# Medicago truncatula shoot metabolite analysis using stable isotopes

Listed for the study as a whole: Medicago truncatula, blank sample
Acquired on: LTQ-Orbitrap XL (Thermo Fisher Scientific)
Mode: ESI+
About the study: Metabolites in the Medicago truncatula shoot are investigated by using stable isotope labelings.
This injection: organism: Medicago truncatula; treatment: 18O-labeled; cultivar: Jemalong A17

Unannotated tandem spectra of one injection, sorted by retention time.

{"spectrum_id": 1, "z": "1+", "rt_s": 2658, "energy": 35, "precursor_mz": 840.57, "ions": {"277.28": 7, "321.18": 3, "613.51": 6, "614.56": 4, "711.19": 4, "779.40": 4, "823.29": 100}}

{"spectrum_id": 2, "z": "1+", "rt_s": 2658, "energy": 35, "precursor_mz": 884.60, "ions": {"277.29": 6, "309.15": 3, "321.20": 3, "755.29": 5, "779.31": 3, "823.26": 4, "867.24": 100}}

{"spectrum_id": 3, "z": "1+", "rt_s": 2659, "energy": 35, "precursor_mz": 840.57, "ions": {"277.19": 7, "309.17": 3, "321.18": 4, "353.15": 3, "613.49": 5, "614.62": 3, "711.15": 4, "779.35": 4, "823.25": 100}}

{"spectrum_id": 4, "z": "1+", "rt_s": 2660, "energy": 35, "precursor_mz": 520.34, "ions": {"184.10": 100, "502.42": 68}}

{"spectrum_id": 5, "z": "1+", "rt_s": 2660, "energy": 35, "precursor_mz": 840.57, "ions": {"277.25": 8, "321.10": 3, "711.19": 3, "779.34": 4, "823.31": 100, "824.42": 27}}

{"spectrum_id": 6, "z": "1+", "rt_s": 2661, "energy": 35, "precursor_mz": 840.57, "ions": {"277.24": 7, "321.10": 3, "353.15": 3, "613.51": 5, "711.29": 4, "779.28": 4, "823.25": 100}}

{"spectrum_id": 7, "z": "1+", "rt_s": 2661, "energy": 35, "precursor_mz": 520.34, "ions": {"184.06": 100, "502.37": 67}}

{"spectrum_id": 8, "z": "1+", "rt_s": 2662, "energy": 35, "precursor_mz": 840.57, "ions": {"277.22": 6, "321.16": 4, "711.27": 3, "779.28": 4, "823.30": 100, "824.31": 22}}

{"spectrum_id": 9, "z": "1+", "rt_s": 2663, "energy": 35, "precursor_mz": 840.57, "ions": {"277.35": 6, "321.27": 3, "353.23": 3, "613.58": 6, "711.25": 4, "779.22": 3, "823.22": 100}}

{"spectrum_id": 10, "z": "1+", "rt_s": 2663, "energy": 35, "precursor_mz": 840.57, "ions": {"277.26": 7, "321.23": 3, "711.22": 3, "735.26": 3, "779.23": 3, "823.26": 100, "824.30": 40}}

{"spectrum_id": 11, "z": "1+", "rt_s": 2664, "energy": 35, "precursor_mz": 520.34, "ions": {"184.09": 100, "502.44": 64}}

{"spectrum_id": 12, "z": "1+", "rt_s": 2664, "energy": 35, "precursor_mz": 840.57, "ions": {"277.27": 8, "321.20": 4, "353.11": 3, "613.55": 7, "711.26": 5, "735.18": 4, "823.25": 100}}

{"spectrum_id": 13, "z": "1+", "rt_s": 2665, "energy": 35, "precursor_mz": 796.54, "ions": {"277.33": 9, "309.18": 3, "321.10": 4, "667.21": 4, "735.25": 4, "779.25": 100}}

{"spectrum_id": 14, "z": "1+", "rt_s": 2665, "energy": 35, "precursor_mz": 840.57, "ions": {"277.21": 7, "321.18": 4, "353.17": 4, "397.10": 3, "614.57": 3, "711.21": 4, "779.32": 4, "823.30": 100, "824.30": 30}}

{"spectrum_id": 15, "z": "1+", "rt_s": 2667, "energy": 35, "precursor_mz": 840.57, "ions": {"277.27": 7, "321.18": 3, "613.58": 13, "614.65": 6, "711.40": 3, "779.34": 4, "823.26": 100}}

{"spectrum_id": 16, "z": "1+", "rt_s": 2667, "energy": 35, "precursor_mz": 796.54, "ions": {"277.23": 8, "278.25": 6, "397.10": 3, "667.38": 6, "668.35": 4, "692.42": 3, "736.39": 3, "779.52": 45, "780.37": 100}}

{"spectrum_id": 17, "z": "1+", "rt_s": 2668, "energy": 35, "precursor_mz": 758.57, "ions": {"245.46": 15, "279.50": 15, "291.44": 17, "292.40": 19, "315.55": 29, "365.78": 25, "386.36": 18, "389.17": 16, "399.35": 19, "413.14": 21, "417.36": 15, "419.41": 56, "439.46": 23, "461.11": 33, "478.71": 20, "479.56": 44, "480.64": 25, "496.36": 58, "502.46": 100, "507.56": 62, "525.41": 23, "557.53": 18, "586.57": 15, "627.90": 17, "629.48": 16, "641.76": 16, "659.40": 44, "685.57": 57, "696.82": 37, "703.64": 16, "717.33": 28, "721.37": 34, "722.70": 65, "739.03": 36, "739.65": 88, "740.71": 36}}

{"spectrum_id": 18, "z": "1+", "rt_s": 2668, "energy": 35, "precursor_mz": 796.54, "ions": {"277.26": 9, "321.25": 3, "352.98": 3, "667.21": 5, "691.33": 4, "735.30": 4, "779.26": 100}}

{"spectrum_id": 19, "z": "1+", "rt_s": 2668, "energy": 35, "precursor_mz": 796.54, "ions": {"277.35": 7, "278.24": 4, "321.37": 3, "668.42": 3, "692.39": 4, "736.30": 4, "779.49": 27, "780.35": 100}}

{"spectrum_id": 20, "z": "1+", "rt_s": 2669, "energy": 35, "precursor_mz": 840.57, "ions": {"277.27": 9, "321.25": 4, "353.24": 5, "397.15": 3, "579.40": 4, "580.27": 3, "613.55": 16, "614.65": 15, "711.11": 4, "779.35": 4, "822.62": 12, "823.31": 100}}

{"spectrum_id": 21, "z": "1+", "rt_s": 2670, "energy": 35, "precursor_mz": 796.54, "ions": {"277.22": 7, "278.24": 7, "321.07": 4, "353.21": 3, "668.38": 5, "692.33": 3, "736.36": 4, "779.75": 54, "780.38": 100}}

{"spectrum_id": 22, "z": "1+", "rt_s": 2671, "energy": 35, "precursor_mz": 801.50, "ions": {"243.36": 8, "259.20": 6, "271.21": 9, "287.23": 15, "301.40": 5, "303.25": 4, "315.37": 9, "331.25": 23, "347.33": 9, "359.36": 9, "375.40": 29, "391.37": 10, "403.42": 9, "419.34": 19, "435.35": 16, "447.34": 6, "463.35": 64, "464.36": 12, "479.37": 34, "480.49": 7, "507.37": 23, "523.37": 32, "524.41": 5, "551.40": 100, "552.47": 22, "567.41": 50, "568.41": 8, "595.52": 22, "596.62": 4, "659.72": 9, "689.53": 34, "690.57": 13, "729.50": 47, "730.58": 16, "757.47": 4, "801.69": 14}}

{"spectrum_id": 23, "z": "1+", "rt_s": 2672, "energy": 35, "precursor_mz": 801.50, "ions": {"243.16": 5, "257.30": 5, "271.26": 9, "273.31": 4, "287.29": 19, "303.15": 4, "315.32": 7, "331.29": 19, "347.30": 6, "359.40": 7, "375.38": 24, "376.30": 6, "391.37": 11, "403.23": 3, "419.35": 22, "435.33": 14, "447.32": 4, "463.35": 49, "464.54": 11, "479.33": 19, "507.39": 13, "508.44": 4, "523.31": 38, "524.32": 8, "551.38": 100, "552.44": 28, "567.50": 48, "568.43": 13, "595.47": 20, "596.43": 4, "659.63": 9, "689.48": 34, "690.46": 9, "729.52": 50, "730.48": 16, "801.53": 9}}

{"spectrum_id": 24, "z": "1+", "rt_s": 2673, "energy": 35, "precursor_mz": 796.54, "ions": {"277.25": 10, "321.27": 4, "353.18": 3, "667.40": 5, "691.29": 3, "735.20": 3, "779.27": 100}}

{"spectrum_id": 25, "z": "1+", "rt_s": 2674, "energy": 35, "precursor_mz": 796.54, "ions": {"265.27": 3, "277.15": 10, "278.25": 5, "309.10": 4, "321.10": 5, "322.16": 4, "668.24": 6, "692.28": 4, "736.26": 5, "779.69": 62, "780.38": 100}}

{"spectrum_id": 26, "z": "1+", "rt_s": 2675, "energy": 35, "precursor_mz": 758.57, "ions": {"243.22": 15, "257.24": 6, "271.30": 7, "287.22": 19, "315.42": 16, "331.36": 8, "347.30": 7, "359.36": 15, "375.26": 16, "391.22": 9, "419.23": 38, "420.58": 8, "435.34": 24, "443.31": 8, "463.35": 12, "479.42": 44, "480.49": 9, "496.42": 8, "502.38": 16, "507.44": 100, "508.40": 25, "523.44": 46, "551.44": 23, "552.14": 7, "641.77": 7, "645.50": 46, "646.68": 9, "685.61": 48, "686.62": 15, "703.68": 15, "704.63": 9, "721.42": 12, "722.57": 11, "724.69": 8, "739.26": 27, "740.39": 19}}

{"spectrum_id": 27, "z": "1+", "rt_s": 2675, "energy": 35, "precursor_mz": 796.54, "ions": {"277.21": 9, "321.13": 5, "667.33": 5, "691.33": 4, "779.23": 100}}

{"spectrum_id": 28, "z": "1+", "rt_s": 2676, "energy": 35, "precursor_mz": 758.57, "ions": {"243.17": 12, "257.29": 9, "259.24": 7, "271.29": 17, "287.24": 24, "301.38": 6, "315.43": 15, "331.28": 36, "347.30": 17, "359.28": 10, "375.36": 19, "376.47": 7, "391.34": 17, "419.33": 48, "420.34": 17, "435.39": 21, "447.38": 7, "463.36": 22, "464.41": 7, "478.42": 7, "479.38": 35, "480.41": 6, "496.49": 7, "507.37": 100, "508.46": 32, "523.37": 51, "524.41": 11, "525.45": 8, "551.38": 17, "552.43": 7, "581.54": 8, "617.13": 6, "645.43": 40, "646.60": 21, "685.48": 33, "686.51": 32}}

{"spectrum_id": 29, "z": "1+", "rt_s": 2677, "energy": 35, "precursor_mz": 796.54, "ions": {"277.30": 9, "667.26": 5, "691.34": 4, "735.25": 5, "779.26": 100}}

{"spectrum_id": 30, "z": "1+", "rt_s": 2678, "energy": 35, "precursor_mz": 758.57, "ions": {"243.22": 16, "257.23": 14, "271.30": 15, "273.17": 9, "287.34": 17, "301.13": 9, "303.40": 9, "315.30": 12, "331.36": 36, "332.31": 6, "347.36": 6, "359.36": 9, "375.29": 24, "391.38": 13, "419.32": 65, "420.44": 21, "435.31": 30, "463.45": 13, "479.39": 36, "480.31": 12, "502.41": 7, "507.42": 100, "508.38": 28, "509.49": 6, "523.50": 55, "524.43": 11, "551.41": 24, "552.38": 10, "645.53": 32, "646.62": 18, "647.75": 6, "685.50": 48, "686.53": 18, "703.46": 6, "721.59": 8, "739.41": 13}}

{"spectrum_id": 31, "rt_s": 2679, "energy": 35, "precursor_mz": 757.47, "ions": {"215.15": 4, "243.30": 12, "257.21": 6, "259.25": 4, "271.18": 15, "287.24": 25, "301.30": 5, "303.39": 4, "315.31": 14, "331.33": 31, "347.25": 11, "359.35": 5, "375.32": 23, "376.44": 4, "391.22": 11, "403.38": 4, "419.36": 44, "420.44": 8, "435.35": 15, "463.53": 17, "479.45": 35, "480.52": 5, "507.39": 100, "508.40": 18, "523.37": 45, "524.45": 8, "551.37": 20, "552.31": 6, "645.43": 41, "646.50": 7, "685.45": 52, "686.52": 13, "721.58": 4, "738.49": 4, "739.48": 11, "757.52": 6}}

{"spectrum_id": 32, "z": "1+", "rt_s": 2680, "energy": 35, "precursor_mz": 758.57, "ions": {"243.25": 17, "257.21": 10, "271.21": 22, "273.16": 8, "287.32": 23, "303.31": 6, "315.37": 21, "331.25": 30, "347.37": 14, "359.47": 16, "375.39": 23, "376.33": 7, "391.37": 13, "403.42": 8, "419.41": 60, "420.40": 11, "435.27": 26, "436.39": 6, "463.36": 21, "465.35": 7, "478.86": 10, "479.47": 24, "496.40": 8, "507.41": 100, "508.47": 19, "523.45": 52, "524.36": 15, "525.53": 7, "533.44": 6, "551.42": 29, "552.45": 7, "645.56": 36, "646.50": 9, "685.43": 44, "686.51": 18, "739.58": 8}}

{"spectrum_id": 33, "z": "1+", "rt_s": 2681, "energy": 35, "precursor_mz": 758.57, "ions": {"243.18": 16, "257.35": 7, "271.20": 16, "287.22": 24, "315.33": 19, "331.32": 29, "332.39": 8, "347.33": 9, "359.26": 9, "375.21": 27, "391.34": 18, "403.42": 7, "419.29": 64, "420.37": 15, "435.32": 22, "443.53": 10, "461.33": 11, "463.40": 20, "464.57": 7, "478.89": 24, "479.57": 29, "496.51": 15, "502.49": 11, "507.44": 100, "508.47": 31, "523.46": 59, "524.54": 16, "551.47": 31, "552.45": 16, "645.44": 41, "646.54": 17, "685.43": 54, "686.59": 16, "739.37": 11, "740.33": 13, "758.57": 11}}

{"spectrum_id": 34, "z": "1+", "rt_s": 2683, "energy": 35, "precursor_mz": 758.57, "ions": {"243.25": 8, "271.21": 8, "287.26": 18, "301.24": 8, "315.25": 7, "331.36": 28, "347.48": 22, "369.46": 9, "375.40": 27, "391.27": 22, "405.26": 11, "419.45": 44, "420.45": 8, "435.32": 9, "443.34": 9, "461.45": 11, "463.36": 13, "465.43": 12, "479.19": 26, "480.20": 8, "496.33": 8, "502.52": 10, "507.51": 100, "508.34": 15, "523.32": 38, "524.34": 9, "533.34": 16, "551.28": 11, "645.47": 30, "646.58": 10, "685.51": 51, "686.67": 22, "703.43": 10, "721.56": 17, "739.45": 53, "740.29": 18}}

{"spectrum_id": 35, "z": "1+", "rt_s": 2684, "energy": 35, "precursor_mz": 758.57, "ions": {"287.15": 15, "315.21": 17, "331.27": 23, "351.40": 17, "405.34": 17, "419.34": 46, "420.43": 15, "435.34": 19, "443.38": 24, "461.43": 26, "462.40": 24, "463.33": 12, "465.37": 26, "479.06": 39, "479.83": 19, "496.28": 33, "502.50": 18, "507.44": 100, "508.33": 25, "523.49": 43, "524.50": 26, "533.49": 75, "534.47": 12, "551.61": 15, "561.48": 12, "585.52": 14, "600.33": 18, "645.58": 26, "646.60": 19, "647.59": 12, "685.48": 55, "686.47": 21, "721.53": 40, "722.74": 17, "739.40": 65, "740.39": 30}}

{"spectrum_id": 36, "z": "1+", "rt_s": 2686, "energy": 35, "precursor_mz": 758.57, "ions": {"315.22": 12, "331.44": 19, "337.39": 9, "351.21": 9, "363.47": 8, "387.37": 17, "388.23": 15, "391.52": 9, "419.37": 29, "443.50": 25, "461.57": 27, "463.44": 12, "464.40": 9, "465.44": 100, "466.43": 12, "478.80": 29, "479.51": 31, "495.16": 8, "496.46": 20, "502.25": 19, "507.41": 80, "523.40": 29, "524.56": 10, "533.46": 81, "534.45": 45, "551.55": 9, "645.56": 13, "646.61": 9, "685.52": 25, "686.58": 20, "687.51": 13, "697.59": 12, "703.74": 18, "721.86": 19, "739.47": 55, "740.55": 30}}

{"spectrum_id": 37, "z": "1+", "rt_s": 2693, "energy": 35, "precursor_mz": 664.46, "ions": {"277.28": 7, "321.22": 4, "535.27": 5, "559.39": 3, "603.40": 3, "647.28": 100}}

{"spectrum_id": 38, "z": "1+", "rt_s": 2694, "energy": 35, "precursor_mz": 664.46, "ions": {"277.33": 8, "321.27": 4, "535.31": 7, "559.32": 3, "603.36": 3, "647.21": 100}}

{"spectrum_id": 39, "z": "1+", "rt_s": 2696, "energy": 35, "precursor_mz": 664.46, "ions": {"277.19": 8, "535.21": 6, "559.26": 3, "647.27": 100, "648.35": 28}}

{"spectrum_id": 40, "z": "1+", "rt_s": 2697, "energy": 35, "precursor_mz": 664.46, "ions": {"277.31": 6, "278.33": 5, "536.28": 5, "560.22": 3, "604.34": 4, "647.45": 25, "648.33": 100}}
